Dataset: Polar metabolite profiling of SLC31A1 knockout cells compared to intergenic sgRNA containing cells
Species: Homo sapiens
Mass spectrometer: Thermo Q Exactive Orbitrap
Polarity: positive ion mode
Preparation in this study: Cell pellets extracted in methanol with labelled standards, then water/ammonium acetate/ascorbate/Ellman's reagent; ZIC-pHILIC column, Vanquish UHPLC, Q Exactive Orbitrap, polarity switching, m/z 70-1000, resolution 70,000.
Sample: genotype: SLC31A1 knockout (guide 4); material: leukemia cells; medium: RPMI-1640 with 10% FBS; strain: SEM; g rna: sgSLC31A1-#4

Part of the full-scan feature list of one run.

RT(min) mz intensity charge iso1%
5.45 173.033 9.9e5 - -
5.45 173.154 9.7e5 - -
5.45 158.045 5.3e5 - -
5.45 213.123 3.8e5 - -
5.45 173.115 3.6e5 - -
5.45 364.989 3.5e5 - -
5.45 199.089 3.2e5 - -
5.45 322.093 2.9e5 - -
5.47 126.079 5.0e5 - -
5.47 169.097 5.0e5 - -
5.47 320.097 3.4e5 - -
5.47 173.108 3.0e5 - -
5.47 185.056 2.7e5 - -
5.47 187.060 2.5e5 - -
5.47 285.089 2.4e5 - -
5.47 181.061 2.3e5 - -
5.49 74.060 5.6e5 - -
5.49 175.099 4.8e5 - -
5.49 197.053 3.9e5 - -
5.49 152.071 3.5e5 - -
5.49 238.092 2.7e5 - -
5.49 131.053 2.6e5 - -
5.49 194.066 2.5e5 - -
5.50 147.076 6.2e5 - -
5.50 82.052 3.7e5 - -
5.50 113.043 3.2e5 - -
5.50 113.023 2.3e5 - -
5.52 373.169 2.9e5 - -
5.54 288.082 3.7e5 - -
5.54 159.068 3.4e5 - -
5.54 306.165 2.8e5 - -
5.56 230.066 1.7e6 1 10
5.56 231.050 2.3e5 - -
5.58 138.116 1.4e6 - -
5.58 180.145 4.1e5 - -
5.58 159.082 4.0e5 - -
5.58 348.109 3.1e5 - -
5.58 122.081 2.5e5 - -
5.58 185.073 2.4e5 - -
5.60 173.128 4.2e5 - -
5.60 87.044 3.8e5 - -
5.62 252.086 7.0e5 - -
5.62 346.149 6.0e5 - -
5.62 289.136 5.8e5 - -
5.62 353.166 3.1e5 - -
5.62 420.956 3.0e5 - -
5.62 132.107 2.9e5 - -
5.64 127.087 5.4e5 - -
5.64 98.071 4.7e5 - -
5.64 91.107 3.9e5 - -
5.64 263.050 3.1e5 - -
5.64 663.452 2.3e5 - -
5.66 315.082 6.1e5 - -
5.66 160.074 4.3e5 - -
5.66 788.613 3.2e5 - -
5.66 287.087 2.6e5 - -
5.66 159.023 2.5e5 - -
5.66 283.092 2.3e5 - -
5.68 192.094 1.2e6 - -
5.68 197.044 9.4e5 - -
5.68 271.038 3.1e5 - -
5.68 148.060 3.1e5 - -
5.68 301.137 2.4e5 - -
5.70 169.061 1.1e6 - -
5.71 296.060 1.1e6 - -
5.71 193.084 5.6e5 - -
5.71 164.092 5.6e5 - -
5.71 391.151 3.4e5 - -
5.73 260.124 4.3e5 - -
5.73 76.076 3.4e5 - -
5.73 96.044 3.1e5 - -
5.73 295.064 2.5e5 - -
5.73 259.081 2.5e5 - -
5.73 185.111 2.5e5 - -
5.75 157.069 2.9e5 - -
5.75 147.065 2.5e5 - -
5.77 128.071 4.7e5 - -
5.77 240.142 4.1e5 - -
5.79 284.076 2.0e6 1 17
5.79 139.087 5.5e5 - -
5.81 236.113 1.3e6 - -
5.81 233.065 7.0e5 - -
5.81 318.118 6.4e5 - -
5.81 185.045 5.7e5 - -
5.81 270.064 3.1e5 - -
5.83 250.092 2.0e6 1 12
5.83 214.071 1.5e6 - -
5.83 203.055 1.4e6 - -
5.83 254.066 5.2e5 - -
5.83 236.076 4.1e5 - -
5.83 144.077 3.3e5 - -
5.83 103.050 3.0e5 - -
5.83 186.124 2.4e5 - -
5.85 235.075 1.0e6 - -
5.85 150.055 7.3e5 - -
5.87 350.124 5.4e5 - -
5.89 294.118 3.6e5 - -
5.91 286.139 1.1e6 - -
5.91 134.118 3.5e5 - -
5.91 168.090 3.2e5 - -
5.91 383.217 3.2e5 - -
5.91 130.086 2.5e5 - -
5.93 150.076 7.9e5 - -
5.93 140.082 3.1e5 - -
5.93 400.243 3.0e5 - -
5.94 815.935 6.8e5 - -
5.96 434.935 7.2e5 - -
5.98 247.092 5.2e5 - -
5.98 247.166 4.3e5 - -
5.98 173.128 3.2e5 - -
5.98 132.106 2.8e5 - -
5.98 370.233 2.7e5 - -
6.00 118.082 6.4e5 - -
6.00 180.146 3.6e5 - -
6.00 313.175 3.3e5 - -
6.02 138.116 1.2e6 - -
6.02 130.159 6.8e5 - -
6.02 91.107 4.0e5 - -
6.02 118.052 4.0e5 - -
6.06 139.050 5.7e5 - -
6.06 419.964 4.9e5 - -
6.06 132.098 2.4e5 - -
6.08 220.081 1.1e6 1 12
6.10 172.108 1.5e6 - -
6.10 197.092 1.2e6 1 11
6.10 118.090 8.7e5 1 16
6.10 118.052 4.5e5 - -
6.10 118.121 3.9e5 - -
6.10 120.061 3.4e5 - -
6.10 221.092 3.2e5 - -
6.10 263.076 2.4e5 - -
6.10 135.101 2.4e5 - -
6.10 576.003 2.4e5 - -
6.12 154.050 1.6e6 - -
6.12 172.060 1.3e6 - -
6.12 165.066 6.1e5 - -
6.14 104.071 2.2e6 - -
6.16 234.077 1.2e6 1 16
6.16 166.097 3.6e5 - -
6.16 179.081 3.6e5 - -
6.16 237.196 2.6e5 - -
6.17 516.037 6.8e5 1 28
6.17 120.061 6.2e5 - -
6.17 203.082 2.4e5 - -
6.19 116.071 1.7e6 - -
6.19 198.043 3.7e5 - -
6.19 253.081 2.8e5 - -
6.21 124.063 1.4e6 - -
6.21 263.123 1.0e6 - -
6.21 154.097 6.7e5 - -
6.21 277.199 2.2e5 - -
6.23 185.083 2.4e5 - -
6.23 212.085 2.4e5 - -
6.25 251.102 1.5e6 - -
6.25 173.056 1.3e6 - -
6.25 154.074 7.3e5 - -
6.25 274.139 7.2e5 - -
6.25 218.113 7.0e5 - -
6.25 332.097 4.7e5 - -
6.25 630.047 4.2e5 - -
6.25 133.072 3.2e5 - -
6.25 132.085 2.6e5 - -
6.27 317.134 1.7e6 - -
6.27 284.076 1.4e6 1 15
6.27 281.113 8.5e5 - -
6.27 120.061 6.4e5 - -
6.27 157.097 2.5e5 - -
6.29 263.102 1.3e6 - -
6.29 278.123 5.4e5 - -
6.29 292.113 5.1e5 - -
6.29 278.104 4.4e5 - -
6.29 253.118 3.1e5 - -
6.29 325.119 2.6e5 - -
6.29 146.060 2.3e5 - -
6.31 200.103 1.8e6 1 8
6.31 216.134 1.6e6 - -
6.31 293.134 1.1e6 1 18
6.31 339.116 4.2e5 - -
6.31 212.103 3.4e5 - -
6.31 319.130 2.9e5 - -
6.31 247.100 2.3e5 - -
6.31 157.071 2.3e5 - -
6.33 209.092 2.2e6 1 12
6.33 166.107 9.8e5 - -
6.33 404.118 6.9e5 1 27
6.33 185.056 4.3e5 - -
6.33 182.092 3.9e5 - -
6.33 318.137 2.6e5 - -
6.33 361.141 2.5e5 - -
6.33 260.093 2.2e5 - -
6.35 158.092 2.1e6 - -
6.35 205.097 1.7e6 - -
6.35 102.051 8.0e5 - -
6.35 203.027 6.7e5 - -
6.35 140.044 3.3e5 - -
6.35 250.051 3.1e5 - -
6.35 177.087 3.1e5 - -
6.35 198.104 2.5e5 - -
6.37 249.108 2.2e6 1 10
6.37 133.032 2.2e6 - -
